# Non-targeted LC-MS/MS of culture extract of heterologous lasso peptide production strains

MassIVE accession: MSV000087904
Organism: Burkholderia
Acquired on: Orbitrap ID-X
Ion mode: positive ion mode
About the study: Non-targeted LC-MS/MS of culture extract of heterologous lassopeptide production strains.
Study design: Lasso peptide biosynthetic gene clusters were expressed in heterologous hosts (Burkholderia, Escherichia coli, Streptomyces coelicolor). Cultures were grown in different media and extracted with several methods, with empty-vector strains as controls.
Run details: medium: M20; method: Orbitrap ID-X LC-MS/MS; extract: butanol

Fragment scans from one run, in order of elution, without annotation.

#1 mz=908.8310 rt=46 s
{"mz": 122.925, "i": 100}; {"mz": 158.965, "i": 21}; {"mz": 190.913, "i": 17}; {"mz": 212.844, "i": 19}; {"mz": 226.954, "i": 43}; {"mz": 258.902, "i": 24}; {"mz": 264.858, "i": 30}; {"mz": 332.847, "i": 33};
{"mz": 338.864, "i": 32}; {"mz": 348.821, "i": 19}; {"mz": 354.838, "i": 30}; {"mz": 474.841, "i": 27}; {"mz": 484.795, "i": 16}; {"mz": 490.814, "i": 17}; {"mz": 542.829, "i": 29}; {"mz": 552.786, "i": 19};
{"mz": 558.803, "i": 33}; {"mz": 610.819, "i": 17}

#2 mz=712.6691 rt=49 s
{"mz": 164.933, "i": 48}; {"mz": 180.906, "i": 6}; {"mz": 214.007, "i": 4}; {"mz": 355.953, "i": 25}; {"mz": 546.975, "i": 100}; {"mz": 615.608, "i": 4}; {"mz": 695.848, "i": 4}

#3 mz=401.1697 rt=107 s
{"mz": 95.060, "i": 4}; {"mz": 100.075, "i": 3}; {"mz": 137.045, "i": 8}; {"mz": 138.066, "i": 100}; {"mz": 139.073, "i": 2}; {"mz": 140.082, "i": 2}; {"mz": 166.062, "i": 2}; {"mz": 175.120, "i": 2};
{"mz": 183.113, "i": 3}; {"mz": 220.108, "i": 3}; {"mz": 237.135, "i": 13}; {"mz": 265.130, "i": 63}

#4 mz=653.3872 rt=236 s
{"mz": 86.097, "i": 6}; {"mz": 169.135, "i": 31}; {"mz": 185.166, "i": 14}; {"mz": 197.130, "i": 10}; {"mz": 213.162, "i": 16}; {"mz": 241.057, "i": 3}; {"mz": 245.116, "i": 100}; {"mz": 310.216, "i": 14};
{"mz": 357.748, "i": 3}; {"mz": 381.286, "i": 4}; {"mz": 391.927, "i": 3}; {"mz": 409.286, "i": 12}; {"mz": 441.240, "i": 14}; {"mz": 599.787, "i": 4}

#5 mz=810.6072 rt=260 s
{"mz": 98.914, "i": 5}; {"mz": 105.951, "i": 4}; {"mz": 114.092, "i": 11}; {"mz": 156.066, "i": 6}; {"mz": 189.106, "i": 7}; {"mz": 209.937, "i": 7}; {"mz": 322.249, "i": 10}; {"mz": 435.329, "i": 10};
{"mz": 588.901, "i": 8}; {"mz": 810.608, "i": 100}

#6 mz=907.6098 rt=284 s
{"mz": 98.041, "i": 6}; {"mz": 99.091, "i": 7}; {"mz": 367.275, "i": 11}; {"mz": 409.294, "i": 75}; {"mz": 427.306, "i": 100}; {"mz": 606.909, "i": 12}; {"mz": 616.398, "i": 11}

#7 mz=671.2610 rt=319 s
{"mz": 265.051, "i": 5}; {"mz": 267.067, "i": 15}; {"mz": 300.056, "i": 11}; {"mz": 321.114, "i": 11}; {"mz": 328.051, "i": 15}; {"mz": 369.115, "i": 6}; {"mz": 383.136, "i": 5}; {"mz": 384.137, "i": 6};
{"mz": 395.094, "i": 15}; {"mz": 402.147, "i": 12}; {"mz": 423.111, "i": 16}; {"mz": 480.182, "i": 35}; {"mz": 526.186, "i": 9}; {"mz": 536.196, "i": 10}; {"mz": 538.209, "i": 9}; {"mz": 581.266, "i": 8};
{"mz": 582.201, "i": 100}; {"mz": 625.255, "i": 5}

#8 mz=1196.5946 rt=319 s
{"mz": 271.053, "i": 3}; {"mz": 423.106, "i": 3}; {"mz": 467.173, "i": 12}; {"mz": 480.178, "i": 3}; {"mz": 481.186, "i": 4}; {"mz": 486.736, "i": 3}; {"mz": 512.188, "i": 4}; {"mz": 580.258, "i": 27};
{"mz": 581.263, "i": 4}; {"mz": 582.199, "i": 11}; {"mz": 582.286, "i": 4}; {"mz": 595.335, "i": 3}; {"mz": 616.303, "i": 4}; {"mz": 625.266, "i": 9}; {"mz": 626.263, "i": 100}; {"mz": 1038.512, "i": 9};
{"mz": 1109.521, "i": 3}; {"mz": 1196.589, "i": 18}

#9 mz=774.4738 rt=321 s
{"mz": 94.042, "i": 1}; {"mz": 114.984, "i": 2}; {"mz": 259.829, "i": 2}; {"mz": 261.212, "i": 3}; {"mz": 318.672, "i": 3}; {"mz": 502.297, "i": 5}; {"mz": 504.278, "i": 6}; {"mz": 530.296, "i": 3};
{"mz": 548.305, "i": 22}; {"mz": 615.384, "i": 6}; {"mz": 617.366, "i": 7}; {"mz": 643.383, "i": 3}; {"mz": 661.389, "i": 36}; {"mz": 730.458, "i": 4}; {"mz": 767.824, "i": 3}; {"mz": 774.472, "i": 100}

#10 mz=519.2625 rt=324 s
{"mz": 70.065, "i": 4}; {"mz": 124.112, "i": 100}; {"mz": 140.143, "i": 3}; {"mz": 190.123, "i": 20}; {"mz": 213.140, "i": 3}; {"mz": 287.177, "i": 22}; {"mz": 315.171, "i": 3}; {"mz": 326.224, "i": 3};
{"mz": 333.183, "i": 4}; {"mz": 422.211, "i": 9}; {"mz": 519.263, "i": 14}

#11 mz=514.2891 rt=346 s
{"mz": 86.096, "i": 6}; {"mz": 88.931, "i": 5}; {"mz": 167.920, "i": 5}; {"mz": 402.374, "i": 6}; {"mz": 414.397, "i": 6}; {"mz": 439.345, "i": 6}; {"mz": 456.252, "i": 17}; {"mz": 457.252, "i": 100};
{"mz": 497.283, "i": 7}

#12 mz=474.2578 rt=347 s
{"mz": 82.065, "i": 3}; {"mz": 86.096, "i": 12}; {"mz": 87.100, "i": 2}; {"mz": 107.049, "i": 4}; {"mz": 188.107, "i": 2}; {"mz": 206.119, "i": 3}; {"mz": 207.122, "i": 4}; {"mz": 263.174, "i": 4};
{"mz": 264.176, "i": 4}; {"mz": 302.157, "i": 2}; {"mz": 312.189, "i": 3}; {"mz": 439.242, "i": 5}; {"mz": 457.252, "i": 100}

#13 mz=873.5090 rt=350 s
{"mz": 120.081, "i": 4}; {"mz": 217.134, "i": 9}; {"mz": 245.130, "i": 9}; {"mz": 266.801, "i": 5}; {"mz": 279.171, "i": 8}; {"mz": 284.162, "i": 14}; {"mz": 376.224, "i": 12}; {"mz": 466.294, "i": 5};
{"mz": 473.278, "i": 100}; {"mz": 744.200, "i": 5}

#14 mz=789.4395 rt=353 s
{"mz": 86.060, "i": 13}; {"mz": 86.096, "i": 3}; {"mz": 136.075, "i": 16}; {"mz": 169.097, "i": 16}; {"mz": 185.092, "i": 3}; {"mz": 208.134, "i": 5}; {"mz": 210.149, "i": 41}; {"mz": 249.159, "i": 17};
{"mz": 277.155, "i": 8}; {"mz": 282.181, "i": 6}; {"mz": 293.186, "i": 17}; {"mz": 311.197, "i": 100}; {"mz": 348.156, "i": 5}; {"mz": 357.932, "i": 3}; {"mz": 378.205, "i": 5}; {"mz": 424.281, "i": 44};
{"mz": 495.283, "i": 6}; {"mz": 587.346, "i": 12}

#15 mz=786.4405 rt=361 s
{"mz": 112.964, "i": 2}; {"mz": 115.979, "i": 2}; {"mz": 120.081, "i": 7}; {"mz": 126.055, "i": 3}; {"mz": 187.109, "i": 6}; {"mz": 217.134, "i": 11}; {"mz": 245.130, "i": 11}; {"mz": 279.172, "i": 7};
{"mz": 291.044, "i": 4}; {"mz": 310.267, "i": 4}; {"mz": 317.155, "i": 5}; {"mz": 342.183, "i": 5}; {"mz": 360.190, "i": 7}; {"mz": 376.227, "i": 11}; {"mz": 394.103, "i": 4}; {"mz": 473.278, "i": 100}

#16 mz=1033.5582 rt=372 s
{"mz": 136.076, "i": 12}; {"mz": 169.097, "i": 12}; {"mz": 185.092, "i": 7}; {"mz": 210.149, "i": 39}; {"mz": 249.160, "i": 21}; {"mz": 277.155, "i": 10}; {"mz": 293.186, "i": 26}; {"mz": 311.197, "i": 100};
{"mz": 348.155, "i": 8}; {"mz": 394.235, "i": 7}; {"mz": 406.269, "i": 6}; {"mz": 424.281, "i": 52}; {"mz": 461.240, "i": 6}; {"mz": 507.317, "i": 6}; {"mz": 587.343, "i": 39}; {"mz": 670.379, "i": 26};
{"mz": 688.390, "i": 6}; {"mz": 771.422, "i": 6}

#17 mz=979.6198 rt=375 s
{"mz": 186.124, "i": 11}; {"mz": 191.049, "i": 4}; {"mz": 278.152, "i": 5}; {"mz": 280.066, "i": 4}; {"mz": 294.182, "i": 5}; {"mz": 296.162, "i": 8}; {"mz": 365.215, "i": 6}; {"mz": 381.249, "i": 4};
{"mz": 409.247, "i": 14}; {"mz": 451.205, "i": 4}; {"mz": 494.331, "i": 8}; {"mz": 522.328, "i": 12}; {"mz": 556.373, "i": 7}; {"mz": 653.426, "i": 100}; {"mz": 735.444, "i": 9}; {"mz": 766.502, "i": 8};
{"mz": 848.521, "i": 4}; {"mz": 979.622, "i": 7}

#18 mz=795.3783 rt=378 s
{"mz": 86.096, "i": 24}; {"mz": 91.054, "i": 12}; {"mz": 233.165, "i": 27}; {"mz": 325.227, "i": 100}

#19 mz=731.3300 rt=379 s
{"mz": 127.088, "i": 5}; {"mz": 130.067, "i": 7}; {"mz": 132.084, "i": 4}; {"mz": 155.084, "i": 16}; {"mz": 159.094, "i": 100}; {"mz": 170.064, "i": 4}; {"mz": 244.112, "i": 6}; {"mz": 245.097, "i": 12};
{"mz": 341.167, "i": 46}; {"mz": 354.198, "i": 6}; {"mz": 374.156, "i": 6}; {"mz": 391.185, "i": 12}; {"mz": 499.256, "i": 16}; {"mz": 527.250, "i": 15}; {"mz": 590.534, "i": 9}

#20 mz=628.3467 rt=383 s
{"mz": 86.097, "i": 7}; {"mz": 116.071, "i": 16}; {"mz": 164.908, "i": 6}; {"mz": 183.151, "i": 37}; {"mz": 208.073, "i": 8}; {"mz": 211.146, "i": 25}; {"mz": 225.088, "i": 6}; {"mz": 257.141, "i": 10};
{"mz": 275.153, "i": 100}; {"mz": 303.148, "i": 54}; {"mz": 313.882, "i": 6}; {"mz": 326.211, "i": 24}; {"mz": 400.203, "i": 9}; {"mz": 425.935, "i": 6}; {"mz": 473.278, "i": 9}

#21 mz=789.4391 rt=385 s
{"mz": 86.060, "i": 15}; {"mz": 86.096, "i": 4}; {"mz": 136.075, "i": 17}; {"mz": 169.097, "i": 15}; {"mz": 185.093, "i": 5}; {"mz": 208.133, "i": 4}; {"mz": 210.149, "i": 36}; {"mz": 249.160, "i": 20};
{"mz": 277.155, "i": 8}; {"mz": 282.183, "i": 5}; {"mz": 293.187, "i": 18}; {"mz": 311.157, "i": 4}; {"mz": 311.197, "i": 100}; {"mz": 348.156, "i": 6}; {"mz": 360.193, "i": 4}; {"mz": 424.282, "i": 41};
{"mz": 569.343, "i": 4}; {"mz": 587.344, "i": 9}

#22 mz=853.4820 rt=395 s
{"mz": 114.078, "i": 4}; {"mz": 120.081, "i": 5}; {"mz": 133.837, "i": 7}; {"mz": 205.058, "i": 7}; {"mz": 217.136, "i": 13}; {"mz": 279.174, "i": 10}; {"mz": 327.296, "i": 7}; {"mz": 376.230, "i": 12};
{"mz": 458.944, "i": 6}; {"mz": 473.280, "i": 100}; {"mz": 812.337, "i": 8}

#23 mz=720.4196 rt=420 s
{"mz": 86.061, "i": 24}; {"mz": 100.114, "i": 9}; {"mz": 120.067, "i": 10}; {"mz": 136.078, "i": 12}; {"mz": 151.089, "i": 4}; {"mz": 169.100, "i": 14}; {"mz": 208.137, "i": 4}; {"mz": 210.153, "i": 41};
{"mz": 226.148, "i": 4}; {"mz": 263.180, "i": 14}; {"mz": 291.175, "i": 7}; {"mz": 293.192, "i": 14}; {"mz": 296.203, "i": 5}; {"mz": 311.159, "i": 4}; {"mz": 311.203, "i": 100}; {"mz": 392.226, "i": 6};
{"mz": 438.306, "i": 31}; {"mz": 601.374, "i": 6}

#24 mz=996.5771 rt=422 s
{"mz": 120.081, "i": 4}; {"mz": 181.097, "i": 3}; {"mz": 188.910, "i": 2}; {"mz": 209.092, "i": 4}; {"mz": 217.133, "i": 8}; {"mz": 227.103, "i": 8}; {"mz": 245.129, "i": 8}; {"mz": 269.000, "i": 3};
{"mz": 279.169, "i": 4}; {"mz": 298.178, "i": 5}; {"mz": 326.172, "i": 22}; {"mz": 342.180, "i": 4}; {"mz": 360.190, "i": 5}; {"mz": 376.225, "i": 13}; {"mz": 425.241, "i": 19}; {"mz": 473.275, "i": 100};
{"mz": 524.303, "i": 5}; {"mz": 572.344, "i": 5}

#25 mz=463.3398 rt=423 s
{"mz": 86.097, "i": 100}; {"mz": 128.107, "i": 5}; {"mz": 136.113, "i": 14}; {"mz": 153.140, "i": 4}; {"mz": 161.108, "i": 7}; {"mz": 178.135, "i": 94}; {"mz": 192.854, "i": 4}; {"mz": 195.162, "i": 45};
{"mz": 239.215, "i": 4}; {"mz": 291.220, "i": 6}; {"mz": 463.344, "i": 49}

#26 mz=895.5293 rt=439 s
{"mz": 98.060, "i": 3}; {"mz": 120.080, "i": 6}; {"mz": 126.054, "i": 4}; {"mz": 197.128, "i": 12}; {"mz": 217.133, "i": 7}; {"mz": 225.123, "i": 9}; {"mz": 245.129, "i": 6}; {"mz": 279.170, "i": 6};
{"mz": 296.195, "i": 3}; {"mz": 319.954, "i": 3}; {"mz": 324.192, "i": 14}; {"mz": 342.181, "i": 5}; {"mz": 360.192, "i": 6}; {"mz": 376.224, "i": 12}; {"mz": 423.261, "i": 7}; {"mz": 473.275, "i": 100};
{"mz": 572.344, "i": 3}

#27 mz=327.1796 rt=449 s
{"mz": 72.937, "i": 16}; {"mz": 90.948, "i": 12}; {"mz": 113.964, "i": 100}; {"mz": 125.977, "i": 5}; {"mz": 129.971, "i": 63}; {"mz": 130.967, "i": 5}; {"mz": 131.974, "i": 10}; {"mz": 131.987, "i": 5};
{"mz": 133.966, "i": 7}; {"mz": 139.992, "i": 6}; {"mz": 157.967, "i": 15}; {"mz": 159.028, "i": 14}; {"mz": 175.977, "i": 12}; {"mz": 199.042, "i": 6}; {"mz": 217.054, "i": 6}; {"mz": 219.068, "i": 8};
{"mz": 224.051, "i": 6}; {"mz": 327.181, "i": 22}

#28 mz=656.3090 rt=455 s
{"mz": 136.077, "i": 91}; {"mz": 159.093, "i": 100}; {"mz": 187.088, "i": 15}; {"mz": 300.174, "i": 9}; {"mz": 310.159, "i": 29}; {"mz": 328.169, "i": 32}; {"mz": 329.153, "i": 24}; {"mz": 378.466, "i": 6}

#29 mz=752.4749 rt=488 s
{"mz": 93.070, "i": 12}; {"mz": 95.049, "i": 5}; {"mz": 121.065, "i": 100}; {"mz": 125.000, "i": 8}; {"mz": 147.081, "i": 7}; {"mz": 165.091, "i": 47}; {"mz": 184.030, "i": 6}; {"mz": 209.118, "i": 14};
{"mz": 239.072, "i": 7}; {"mz": 323.081, "i": 9}; {"mz": 340.119, "i": 4}; {"mz": 366.100, "i": 11}; {"mz": 368.214, "i": 7}; {"mz": 395.148, "i": 6}; {"mz": 439.175, "i": 7}; {"mz": 550.286, "i": 5};
{"mz": 563.506, "i": 4}; {"mz": 735.339, "i": 11}

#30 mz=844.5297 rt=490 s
{"mz": 115.086, "i": 98}; {"mz": 116.070, "i": 5}; {"mz": 133.097, "i": 4}; {"mz": 157.097, "i": 5}; {"mz": 158.081, "i": 2}; {"mz": 163.190, "i": 2}; {"mz": 164.011, "i": 2}; {"mz": 305.258, "i": 7};
{"mz": 323.269, "i": 25}; {"mz": 341.280, "i": 57}; {"mz": 342.263, "i": 7}; {"mz": 359.239, "i": 3}; {"mz": 359.290, "i": 100}; {"mz": 471.850, "i": 3}
